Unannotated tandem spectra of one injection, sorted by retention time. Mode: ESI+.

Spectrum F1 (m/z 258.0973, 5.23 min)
{80.107;10, 97.092;12, 103.087;9, 198.200;20, 199.056;15, 200.036;16, 226.236;18, 234.973;14, 240.168;43, 241.192;100}

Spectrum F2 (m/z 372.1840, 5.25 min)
{186.004;54, 260.236;17, 283.231;17, 286.793;22, 313.176;18, 334.358;15, 335.865;15, 353.190;18, 354.231;97, 355.229;100}

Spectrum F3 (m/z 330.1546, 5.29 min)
{145.187;32, 186.034;100, 258.162;27, 268.249;28, 270.189;59, 271.000;14, 293.737;24, 311.285;27, 312.285;26, 313.192;26}

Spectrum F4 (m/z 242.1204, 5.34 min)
{165.084;27, 182.149;78, 183.197;31, 184.224;20, 185.879;20, 198.179;17, 200.192;19, 206.099;31, 224.080;100, 225.182;36}

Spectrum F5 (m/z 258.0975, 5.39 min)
{110.140;14, 137.984;15, 169.180;10, 198.066;15, 200.060;13, 214.018;12, 216.130;22, 220.030;15, 240.102;100, 241.233;68}

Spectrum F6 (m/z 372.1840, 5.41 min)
{186.105;85, 249.280;24, 269.230;34, 309.237;33, 312.108;38, 314.822;36, 336.101;28, 353.971;57, 355.283;100, 356.063;46}

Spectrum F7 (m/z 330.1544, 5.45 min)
{145.141;21, 186.011;100, 237.234;15, 258.117;15, 268.291;19, 270.205;54, 270.945;11, 311.310;26, 312.166;27, 313.247;15}

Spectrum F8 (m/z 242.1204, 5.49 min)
{112.081;16, 165.022;10, 182.013;100, 183.054;11, 195.061;10, 196.165;18, 200.094;23, 206.226;17, 224.145;43, 225.141;20}

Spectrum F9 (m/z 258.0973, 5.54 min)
{90.121;22, 168.216;25, 183.208;21, 200.160;20, 216.248;22, 222.011;35, 223.263;17, 239.143;40, 240.195;67, 241.203;100}

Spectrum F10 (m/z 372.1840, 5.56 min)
{186.114;49, 259.154;16, 311.092;18, 311.987;37, 313.020;40, 314.143;44, 336.008;20, 337.247;21, 354.247;100, 355.259;66}

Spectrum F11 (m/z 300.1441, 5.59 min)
{124.053;41, 197.052;24, 214.896;40, 222.088;17, 240.072;42, 242.220;24, 265.218;27, 266.242;20, 272.184;17, 283.248;100}

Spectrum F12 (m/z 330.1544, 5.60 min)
{145.116;38, 186.114;100, 258.019;13, 268.208;28, 269.312;14, 270.309;51, 272.325;8, 311.240;15, 312.242;24, 313.198;28}

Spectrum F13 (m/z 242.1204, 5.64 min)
{87.916;9, 127.925;9, 182.018;100, 183.184;24, 200.143;39, 200.841;25, 206.159;12, 207.203;11, 224.163;71, 225.265;28}

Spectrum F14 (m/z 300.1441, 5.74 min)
{165.002;16, 179.191;17, 207.007;26, 228.151;11, 236.864;14, 240.083;14, 254.302;18, 265.112;21, 282.239;44, 283.285;100}

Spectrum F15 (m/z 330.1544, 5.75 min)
{145.063;18, 186.007;100, 207.110;12, 258.014;21, 268.326;40, 270.116;60, 272.216;12, 311.302;21, 312.171;29, 313.136;25}

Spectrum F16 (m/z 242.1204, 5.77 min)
{81.074;10, 171.161;14, 181.970;82, 196.089;10, 198.153;25, 199.911;30, 206.182;21, 214.143;17, 224.107;100, 225.286;9}

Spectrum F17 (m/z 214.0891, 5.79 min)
{86.014;10, 125.159;50, 138.070;35, 140.108;9, 142.046;9, 172.091;22, 173.188;17, 179.174;28, 186.209;19, 195.840;100}

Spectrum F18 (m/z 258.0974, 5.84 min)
{154.095;10, 183.082;13, 187.102;17, 198.043;63, 200.010;42, 201.009;17, 217.043;10, 220.074;16, 229.103;14, 241.246;100}

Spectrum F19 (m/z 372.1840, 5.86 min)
{186.085;36, 187.191;38, 259.995;24, 312.170;37, 313.152;30, 315.033;28, 336.141;26, 353.300;26, 354.219;66, 355.210;100}

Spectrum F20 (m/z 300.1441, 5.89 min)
{167.996;17, 198.880;10, 200.251;11, 225.197;10, 232.810;10, 241.017;13, 258.080;10, 264.214;27, 282.254;45, 283.175;100}

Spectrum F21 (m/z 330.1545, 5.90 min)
{145.138;21, 186.011;100, 187.046;10, 207.180;12, 213.789;7, 258.194;17, 270.228;64, 311.279;28, 312.159;42, 313.238;20}

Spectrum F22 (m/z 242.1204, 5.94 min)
{86.093;11, 130.043;27, 155.059;5, 182.142;100, 183.071;18, 196.032;32, 198.065;6, 200.055;35, 224.207;56, 225.195;34}

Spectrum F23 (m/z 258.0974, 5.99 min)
{59.081;29, 109.151;39, 171.122;36, 185.816;31, 199.144;36, 199.984;20, 200.991;28, 229.167;56, 240.155;100, 241.172;73}

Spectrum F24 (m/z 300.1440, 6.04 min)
{157.102;21, 168.123;20, 208.781;12, 242.304;23, 243.238;20, 257.991;11, 270.281;13, 271.910;17, 282.152;58, 283.154;100}

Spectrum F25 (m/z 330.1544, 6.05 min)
{145.187;49, 186.073;100, 207.169;18, 258.096;30, 268.258;54, 269.226;21, 270.256;46, 311.350;38, 312.212;44, 313.079;23}

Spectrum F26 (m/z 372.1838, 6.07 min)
{186.118;15, 268.268;37, 269.279;100, 312.124;7, 314.677;6, 337.082;7, 353.315;10, 354.369;17, 355.387;20, 356.226;13}

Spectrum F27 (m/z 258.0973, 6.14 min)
{151.154;20, 197.943;72, 201.250;25, 210.008;18, 216.994;32, 223.196;44, 229.170;22, 239.254;24, 240.154;96, 241.186;100}

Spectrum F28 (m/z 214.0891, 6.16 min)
{116.117;24, 138.083;24, 154.041;43, 155.109;41, 156.862;40, 157.972;100, 168.041;64, 177.013;32, 196.130;92, 197.109;84}

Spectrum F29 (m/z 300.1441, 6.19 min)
{103.063;20, 168.082;13, 240.227;26, 242.055;12, 244.156;18, 254.218;35, 260.183;11, 271.049;10, 282.229;100, 283.243;88}

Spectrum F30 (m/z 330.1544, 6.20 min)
{145.129;35, 185.986;100, 268.231;47, 269.287;20, 270.185;87, 288.855;12, 293.811;16, 311.173;17, 312.298;47, 313.237;18}

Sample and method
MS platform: LTQ Velos ETD
This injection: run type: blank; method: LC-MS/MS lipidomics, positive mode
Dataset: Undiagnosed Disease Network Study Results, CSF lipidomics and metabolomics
